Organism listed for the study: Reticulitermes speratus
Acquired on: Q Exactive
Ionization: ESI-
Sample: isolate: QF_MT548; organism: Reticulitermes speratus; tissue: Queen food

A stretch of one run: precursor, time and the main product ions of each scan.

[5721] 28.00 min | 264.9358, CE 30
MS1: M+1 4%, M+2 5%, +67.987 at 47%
MZ: 112.9847; 152.8947; 96.9591; 61.9869
rel_int: 100; 9; 7; 6

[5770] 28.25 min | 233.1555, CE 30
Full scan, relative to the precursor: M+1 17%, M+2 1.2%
MZ: 233.1552; 101.9236; 116.9197; 57.9763
rel_int: 100; 3; 2; 1

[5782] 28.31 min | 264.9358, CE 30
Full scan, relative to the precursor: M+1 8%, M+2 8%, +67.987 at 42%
MZ: 112.9848; 96.9591; 152.8947; 176.8753; 219.2534
rel_int: 100; 10; 9; 5; 4

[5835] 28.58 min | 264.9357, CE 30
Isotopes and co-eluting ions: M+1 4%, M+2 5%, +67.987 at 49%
MZ: 112.9847; 96.9590; 152.8947; 114.8896
rel_int: 100; 10; 8; 5

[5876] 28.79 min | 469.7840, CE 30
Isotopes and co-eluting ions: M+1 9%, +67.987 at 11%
MZ: 91.5748; 426.6504; 329.9977; 196.6871; 290.1129; 176.2585; 127.6450; 91.5796; 52.3822; 85.2938; 53.7080; 51.1496; 53.3895; 55.7491; 51.1232; 59.1806
rel_int: 100; 26; 26; 23; 23; 22; 21; 20; 20; 19; 19; 18; 18; 17; 17; 16

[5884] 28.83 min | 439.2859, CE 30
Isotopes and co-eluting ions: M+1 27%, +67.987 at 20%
MZ: 355.3238; 356.3269; 309.3172; 97.0360; 262.8612; 218.8722; 73.0889
rel_int: 100; 29; 24; 7; 7; 7; 6

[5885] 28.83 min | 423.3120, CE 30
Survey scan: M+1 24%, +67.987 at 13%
MZ: 355.3242; 309.3181; 356.3266; 310.3206; 146.9376; 423.3070; 168.8074; 57.9663
rel_int: 100; 33; 14; 13; 11; 7; 6; 5

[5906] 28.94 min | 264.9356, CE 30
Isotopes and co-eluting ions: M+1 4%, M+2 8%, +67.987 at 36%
MZ: 112.9848; 96.9589; 152.8948; 157.9706
rel_int: 100; 6; 5; 4

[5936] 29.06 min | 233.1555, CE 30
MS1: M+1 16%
MZ: 233.1552; 115.9196; 101.9234; 116.9198; 100.9244; 144.9413; 183.2130; 87.9773; 111.9645
rel_int: 100; 3; 2; 2; 2; 1; 1; 1; 1

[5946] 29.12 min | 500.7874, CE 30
MZ: 112.9846; 143.0683; 467.0207; 84.8934; 196.1307; 69.8856
rel_int: 100; 41; 37; 36; 31; 28

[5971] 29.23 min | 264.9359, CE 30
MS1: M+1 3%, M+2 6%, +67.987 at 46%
MZ: 112.9847; 91.5755; 152.8941; 125.6519; 149.3441; 57.3355; 57.0839; 65.8460
rel_int: 100; 18; 11; 8; 7; 6; 6; 6

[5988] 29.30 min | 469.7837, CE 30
MZ: 405.1082; 112.9842; 118.8841; 87.0045
rel_int: 100; 91; 85; 78

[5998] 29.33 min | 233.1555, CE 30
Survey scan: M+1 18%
MZ: 233.1551; 101.9235; 100.9246; 144.9420; 148.9520; 73.9390
rel_int: 100; 2; 2; 1; 1; 1

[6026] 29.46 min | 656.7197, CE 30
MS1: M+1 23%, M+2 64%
MZ: 91.5776; 235.8767; 241.4065; 186.5101; 438.5659; 111.8533; 82.3443; 60.2065; 82.2796; 67.3235; 80.4094; 84.0636; 61.4126
rel_int: 100; 36; 35; 31; 31; 30; 28; 28; 27; 27; 26; 25; 25

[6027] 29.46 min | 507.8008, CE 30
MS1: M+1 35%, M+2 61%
MZ: 91.5722; 91.5780; 143.3315; 332.7022; 210.5941; 114.3281; 75.2394
rel_int: 100; 99; 49; 47; 45; 40; 38

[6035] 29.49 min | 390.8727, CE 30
MZ: 151.8555; 279.1894; 155.8248; 90.0902; 78.0229; 69.0043
rel_int: 100; 94; 92; 91; 87; 77

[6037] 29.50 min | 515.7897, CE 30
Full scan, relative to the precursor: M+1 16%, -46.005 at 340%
MZ: 91.5776; 112.9848; 277.6390; 74.7867; 469.7809; 82.1038
rel_int: 100; 67; 33; 33; 31; 25

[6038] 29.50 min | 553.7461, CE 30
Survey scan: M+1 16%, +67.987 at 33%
MZ: 387.9511; 255.2415; 113.9648; 65.0299; 141.0596; 54.0112; 72.0923
rel_int: 100; 91; 88; 86; 84; 80; 79

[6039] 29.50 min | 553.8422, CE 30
MZ: 91.5763; 310.0222; 101.8504; 183.7292; 186.5889; 266.5945; 82.1065; 90.3848; 127.7399; 72.1300
rel_int: 100; 27; 24; 24; 23; 23; 22; 21; 20; 20

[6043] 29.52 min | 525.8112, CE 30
MZ: 91.5733; 146.9379; 513.1810; 314.4783; 116.6836; 199.7198; 128.4206; 93.4917; 97.3001; 54.1425
rel_int: 100; 55; 39; 36; 35; 34; 31; 29; 28; 25

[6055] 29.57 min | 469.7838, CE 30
MZ: 440.0337; 166.0396; 117.0964; 89.1236; 54.0050
rel_int: 100; 84; 83; 80; 73

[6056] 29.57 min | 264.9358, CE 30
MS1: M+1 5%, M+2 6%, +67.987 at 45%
MZ: 112.9848; 96.9586; 226.8407; 136.9093; 166.0105; 107.9298; 211.0585
rel_int: 100; 7; 5; 4; 4; 4; 4

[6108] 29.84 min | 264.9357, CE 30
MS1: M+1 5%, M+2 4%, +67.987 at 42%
MZ: 112.9847; 96.9592; 61.9873; 152.8938; 108.9352
rel_int: 100; 9; 6; 5; 4

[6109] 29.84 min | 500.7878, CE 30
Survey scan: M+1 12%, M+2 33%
MZ: 112.9848; 383.9149; 359.0440; 53.0427; 64.0090
rel_int: 100; 21; 18; 14; 13

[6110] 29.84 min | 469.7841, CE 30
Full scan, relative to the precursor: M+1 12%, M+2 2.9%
MZ: 91.5723; 91.5784; 265.2172; 56.1498; 118.1146; 85.1572; 53.9927; 50.2887
rel_int: 100; 81; 43; 40; 38; 37; 36; 33

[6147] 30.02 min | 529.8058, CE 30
MZ: 91.5726; 91.5788; 265.8765; 149.3029; 52.4409; 113.4762; 255.4978; 69.2987
rel_int: 100; 72; 36; 34; 33; 32; 31; 26

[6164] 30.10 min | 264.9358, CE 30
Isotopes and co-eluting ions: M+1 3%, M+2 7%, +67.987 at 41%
MZ: 112.9847; 96.9591; 152.8946; 61.9872
rel_int: 100; 7; 7; 5

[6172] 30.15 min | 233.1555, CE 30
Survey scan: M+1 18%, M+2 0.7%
MZ: 233.1553; 100.9246; 101.9237; 226.2793; 214.0779; 98.0230; 83.0492; 96.9595
rel_int: 100; 2; 2; 1; 1; 1; 1; 1

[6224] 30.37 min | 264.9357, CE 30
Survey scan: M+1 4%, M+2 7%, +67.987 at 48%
MZ: 112.9847; 96.9586; 61.9874; 152.8933; 97.0911
rel_int: 100; 6; 6; 5; 4

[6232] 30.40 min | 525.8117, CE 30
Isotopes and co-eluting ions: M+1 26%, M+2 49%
MZ: 360.3582; 270.8141; 161.1635; 130.9826; 358.1411
rel_int: 100; 99; 92; 81; 77
